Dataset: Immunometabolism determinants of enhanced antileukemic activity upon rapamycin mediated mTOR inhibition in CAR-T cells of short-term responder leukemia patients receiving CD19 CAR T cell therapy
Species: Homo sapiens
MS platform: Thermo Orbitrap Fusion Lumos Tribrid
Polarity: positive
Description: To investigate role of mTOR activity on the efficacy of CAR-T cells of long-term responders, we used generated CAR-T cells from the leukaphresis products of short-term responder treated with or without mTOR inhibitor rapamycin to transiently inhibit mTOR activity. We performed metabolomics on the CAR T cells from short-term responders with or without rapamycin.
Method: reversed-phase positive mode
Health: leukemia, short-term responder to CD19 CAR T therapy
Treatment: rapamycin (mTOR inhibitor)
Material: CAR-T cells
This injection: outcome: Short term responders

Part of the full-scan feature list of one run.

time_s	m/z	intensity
1005	796.5454	1.2e6
1005	934.6393	9.3e5
1005	459.2571	9.2e5
1005	368.1765	7.4e5
1005	364.1965	7.4e5
1005	518.2645	6.9e5
1005	419.1890	6.3e5
1005	750.5428	6.3e5
1005	111.0440	5.6e5
1006	267.1206	1.8e6
1006	357.1518	1.4e6
1006	531.2774	1.1e6
1006	359.1677	1.1e6
1006	803.5986	1.1e6
1006	378.2487	6.4e5
1006	250.1437	5.7e5
1006	226.9517	2.1e6
1006	345.1520	2.0e6
1006	295.1155	1.8e6
1006	809.5857	1.4e6
1006	425.2522	1.3e6
1006	293.1742	9.5e5
1006	517.4231	8.2e5
1006	553.2987	8.2e5
1006	154.0862	7.5e5
1006	158.9641	7.2e5
1006	543.2774	7.1e5
1006	337.1257	7.0e5
1006	327.2163	6.1e5
1006	545.2572	5.5e5
1006	416.2643	4.7e5
1007	395.2043	1.7e6
1007	437.2147	1.5e6
1007	468.4410	1.4e6
1007	379.1727	1.3e6
1007	285.1314	1.2e6
1007	299.1478	1.1e6
1007	499.2879	9.2e5
1007	307.1900	9.1e5
1007	257.1383	6.8e5
1007	215.1278	6.6e5
1007	495.4409	6.2e5
1007	289.1649	5.4e5
1008	473.2356	2.1e6
1008	485.2722	1.6e6
1008	497.2724	1.6e6
1008	557.2930	1.5e6
1008	407.2043	1.4e6
1008	575.3035	1.2e6
1008	314.1661	7.5e5
1008	425.1785	7.4e5
1008	404.2279	7.4e5
1008	381.1519	7.2e5
1008	695.4429	6.4e5
1008	319.1948	6.1e5
1008	398.2385	6.1e5
1008	359.1468	5.5e5
1008	302.1600	4.9e5
1008	537.2673	4.8e5
1008	563.5759	4.8e5
1008	353.1571	2.0e6
1008	271.1154	1.3e6
1008	357.1894	1.2e6
1008	511.2512	1.2e6
1008	555.3142	1.1e6
1008	371.2047	1.1e6
1008	571.3090	1.0e6
1008	403.1728	9.2e5
1008	265.1047	8.3e5
1008	826.5928	8.3e5
1008	479.2622	8.0e5
1008	131.0703	7.7e5
1008	339.1205	7.5e5
1008	427.2682	7.2e5
1008	419.1678	6.6e5
1008	151.0754	5.7e5
1008	383.1465	5.2e5
1008	533.2935	4.9e5
1009	824.5782	1.5e6
1009	255.1216	1.3e6
1009	427.1939	1.2e6
1009	357.1310	1.0e6
1009	385.1621	7.7e5
1009	191.1067	5.6e5
1009	146.9770	4.5e5
1009	125.0709	4.5e5
1009	399.2374	7.9e5
1009	599.3404	7.0e5
1009	597.3248	5.7e5
1009	478.3013	5.4e5
1009	239.1490	4.9e5
1009	341.1366	4.5e5
1010	782.5673	2.0e6
1010	194.1176	1.4e6
1010	327.1205	1.1e6
1010	401.1572	9.4e5
1010	780.5533	9.2e5
1010	398.1868	6.2e5
1010	329.1365	6.1e5
1010	356.0703	5.9e5
1010	797.5490	5.5e5
1010	759.5725	5.3e5
1010	343.1152	5.0e5
1010	539.3197	5.0e5
1011	800.5782	1.9e6
1011	395.3884	1.8e6
1011	822.5627	1.4e6
1011	784.5836	1.1e6
1011	756.5536	8.6e5
1011	810.5980	8.3e5
1011	166.0863	6.9e5
1011	475.1941	6.3e5
1011	741.1949	6.3e5
1011	647.3252	5.9e5
1011	338.2174	5.3e5
1011	445.2050	5.2e5
1011	743.1945	5.1e5
1011	797.1610	4.8e5
1011	734.5686	4.3e5
1011	802.5944	1.9e6
1011	168.0655	1.6e6
1011	166.0976	6.3e5
1011	553.2984	5.3e5
1011	157.0859	4.8e5
1011	437.2532	4.2e5
1012	306.8948	1.0e6
1012	781.1869	9.5e5
1012	812.6154	9.4e5
1012	762.5918	6.5e5
1012	153.0546	5.2e5
1012	679.4480	9.9e5
1012	782.1876	7.7e5
1012	388.2549	5.2e5
1012	213.1486	4.8e5
1012	243.1228	4.6e5
1012	742.1957	4.2e5
1012	316.2120	4.1e5
1013	147.9837	1.2e6
1013	105.9536	8.7e5
1013	248.0589	4.5e5
1013	359.2063	4.2e5
1013	112.5193	8.9e5
1013	423.2520	4.6e5
1013	376.1964	3.6e5
1014	180.1020	1.4e6
1014	758.5684	9.3e5
1014	359.8771	9.2e5
1014	238.9075	8.7e5
1014	386.8379	4.8e5
1015	293.8854	2.0e6
1015	165.9909	1.2e6
1015	188.9786	1.1e6
1015	257.9394	1.0e6
1015	131.5335	8.5e5
1015	361.8726	7.2e5
1015	298.9662	4.8e5
1015	284.9109	4.7e5
1015	309.9006	4.5e5
1015	191.1067	4.2e5
1015	332.9163	1.6e6
1015	334.9118	1.3e6
1015	102.0336	1.3e6
1015	142.9912	1.3e6
1015	110.0087	6.9e5
1015	295.8814	5.9e5
1015	161.9695	5.2e5
1015	381.2269	4.5e5
1015	259.9352	4.5e5
1015	311.8961	4.4e5
1015	295.2270	3.8e5
1016	145.9544	8.8e5
1016	185.9834	8.5e5
1016	114.0165	7.2e5
1016	125.9722	6.4e5
1016	101.0100	4.4e5
1016	781.5564	3.9e5
1016	102.5086	3.8e5
1016	132.5312	3.8e5
1016	169.1223	3.1e5
1017	115.9640	2.0e6
1017	123.0403	1.8e6
1017	101.5087	1.7e6
1017	207.0175	1.7e6
1017	143.9809	1.4e6
1017	100.0110	1.3e6
1017	140.9912	9.7e5
1017	101.0116	7.8e5
1017	209.0129	7.1e5
1017	116.9719	6.0e5
1017	174.9568	5.0e5
1017	128.0192	4.5e5
1017	142.9836	4.3e5
1017	153.0328	3.9e5
1017	184.0018	3.2e5
1017	100.0139	1.8e6
1017	364.1967	4.4e5
1017	465.2462	3.8e5
1017	161.1325	3.5e5
1018	275.9123	9.1e5
1018	108.5175	7.3e5
1018	120.0255	4.1e5
1018	291.9277	4.1e5
1018	220.9347	3.7e5
1018	423.8431	3.7e5
1018	117.9595	7.9e5
1018	354.9321	4.8e5
1018	421.8477	4.7e5
1018	239.9667	4.1e5
1018	145.9803	3.2e5
1018	152.9471	3.0e5
1019	111.5189	9.8e5
1019	255.9442	9.8e5
1019	300.8781	6.2e5
1019	399.7696	3.4e5
1019	109.5152	3.2e5
1020	156.9906	1.6e6
1020	111.0391	8.6e5
1020	158.9861	6.7e5
1020	102.5355	6.2e5
1020	702.5627	3.5e5
1020	299.1854	3.2e5
1020	139.0179	1.2e6
1020	454.4255	8.9e5
1020	143.9968	8.0e5
1020	140.9617	7.1e5
1020	112.9667	7.0e5
1020	314.9437	5.8e5
1020	154.0050	4.5e5
1020	299.0892	3.5e5
1020	403.1731	3.3e5
1020	443.2624	3.3e5
1020	418.7596	3.0e5
1020	571.3090	2.8e5
1021	370.3548	7.6e5
1021	525.3038	3.5e5
1021	225.1487	2.8e5
1021	181.9884	9.1e5
1021	412.7776	6.1e5
1021	757.5569	3.8e5
1021	342.1604	3.6e5
1021	820.5459	2.8e5
1022	223.9886	1.9e6
1022	109.5216	5.3e5
1022	533.2565	3.3e5
1022	283.1903	3.1e5
1022	397.1622	3.0e5
1022	527.2464	2.9e5
1023	237.1105	3.9e5
1023	431.1887	2.9e5
1023	359.1469	2.8e5
1023	701.5599	7.7e5
1023	814.6873	4.7e5
1023	178.9908	3.6e5
1023	314.1661	3.3e5
1023	400.2025	2.8e5
1024	161.0961	3.1e5
1024	806.5684	4.3e5
1024	320.1704	3.5e5
1024	382.1918	3.3e5
1024	101.0113	3.0e5
1025	787.6688	2.9e5
1025	286.1649	2.8e5
1026	393.1887	2.9e5
1027	459.2569	3.0e5
1027	119.0136	5.0e5
1028	112.5194	3.6e5
1031	166.0863	2.8e5
1033	165.9829	8.3e5
1033	195.9935	7.1e5
1034	154.9669	2.9e5
1036	496.3397	2.8e5
1037	126.9720	3.9e5
1043	132.0036	4.8e5
1044	113.9636	2.1e6
1047	150.0142	3.0e5
1048	173.0302	3.6e5
1051	118.0862	1.2e6
1051	147.0309	3.7e5
1052	128.9507	1.5e6
1054	123.0804	1.4e6
1055	137.9875	1.3e6
1055	352.2329	3.3e5
1056	130.9664	7.5e5
1057	128.9507	2.0e6
1058	123.0804	1.4e6
1059	110.0200	1.2e6
1059	145.0352	8.4e5
1059	111.9844	8.1e5
1060	138.9953	3.8e5
1062	143.0396	4.8e5
1064	111.9844	9.6e5
1068	115.9641	4.4e5
1070	158.0029	1.5e6
1070	111.9844	9.4e5
1071	114.9715	4.8e5
1071	139.9822	3.2e5
1071	137.9875	2.0e6
1071	123.0403	4.4e5
1073	118.0862	1.3e6
1073	123.0804	1.1e6
1074	125.9862	1.0e6
1074	199.9755	3.5e5
1075	130.9664	1.4e6
1075	111.9844	9.9e5
1075	112.0179	7.4e5
1076	110.0201	1.1e6
1077	111.0202	1.6e6
1077	112.0179	5.8e5
1079	138.0914	1.7e6
1079	118.0862	1.0e6
1079	125.9862	8.7e5
1079	172.9564	6.5e5
1079	115.9641	4.3e5
1079	266.9382	2.9e5
1080	258.8866	1.6e6
1080	130.9664	1.5e6
1080	282.9104	6.7e5
1080	241.8840	3.9e5
1080	286.8817	2.8e5
1081	114.9715	4.7e5
1081	139.0179	3.5e5
1081	184.0031	3.2e5
1082	125.9862	8.0e5
1083	102.0338	6.0e5
1085	111.9844	1.1e6
1085	130.9664	1.7e6
1085	118.0863	1.0e6
1085	145.0353	7.2e5
1085	102.0338	5.5e5
1085	114.9715	5.5e5
1087	123.0403	4.3e5
1087	125.9862	8.5e5
1088	110.0201	9.4e5
1088	114.9715	6.1e5
1088	130.0079	4.8e5
1089	102.0339	5.7e5
1090	111.0202	1.2e6
1090	139.0178	3.5e5
1091	118.0863	1.4e6
1091	125.9862	1.0e6
1091	204.9668	8.7e5
1091	217.9986	3.6e5
1093	130.9664	1.9e6
1093	139.0179	3.4e5
1093	111.9844	1.1e6
1093	114.9715	5.8e5
1093	112.0179	4.7e5
1093	167.9820	3.8e5
1094	102.0338	4.6e5
1094	227.9830	5.8e5
1094	115.9641	4.0e5
1096	102.0338	4.4e5
1097	303.8839	1.9e6
1097	125.9862	9.4e5
1098	111.0202	1.2e6
1099	110.0200	7.6e5
1099	114.9715	6.2e5
1099	111.9684	3.3e5
1100	130.9664	2.0e6
1100	123.0403	4.5e5
1101	110.0200	7.5e5
1101	100.5100	4.3e5
1101	115.9641	3.8e5
1102	102.0339	5.0e5
1102	149.9561	3.1e5
1102	125.9862	8.0e5
1103	130.9664	2.0e6
1103	139.0179	3.1e5
1103	111.9844	1.1e6
1103	112.0180	4.7e5
1105	111.0202	9.5e5
1105	275.8888	4.2e5
1106	130.0079	4.7e5
1106	115.9641	3.9e5
1106	148.9770	5.6e5
1107	123.0403	3.7e5
1108	111.0202	8.6e5
1109	114.9715	6.2e5
1110	118.0863	1.4e6
1110	125.9862	8.8e5
1110	139.0179	2.8e5
1111	100.5100	4.1e5
1112	110.0200	6.4e5
1113	137.9875	2.0e6
1113	111.0202	9.3e5
1113	102.0339	4.1e5
1113	115.9641	3.6e5
1114	110.0200	6.3e5
1114	123.0403	3.9e5
1115	125.9863	8.9e5
1115	138.0914	7.2e5
1115	100.5100	3.8e5
1115	112.0180	3.6e5
1116	130.0079	4.2e5
1116	130.9664	2.0e6
1116	111.0202	8.3e5
1117	123.0403	3.9e5
1117	115.9641	3.8e5
1119	110.0200	5.5e5
1120	111.9844	8.6e5
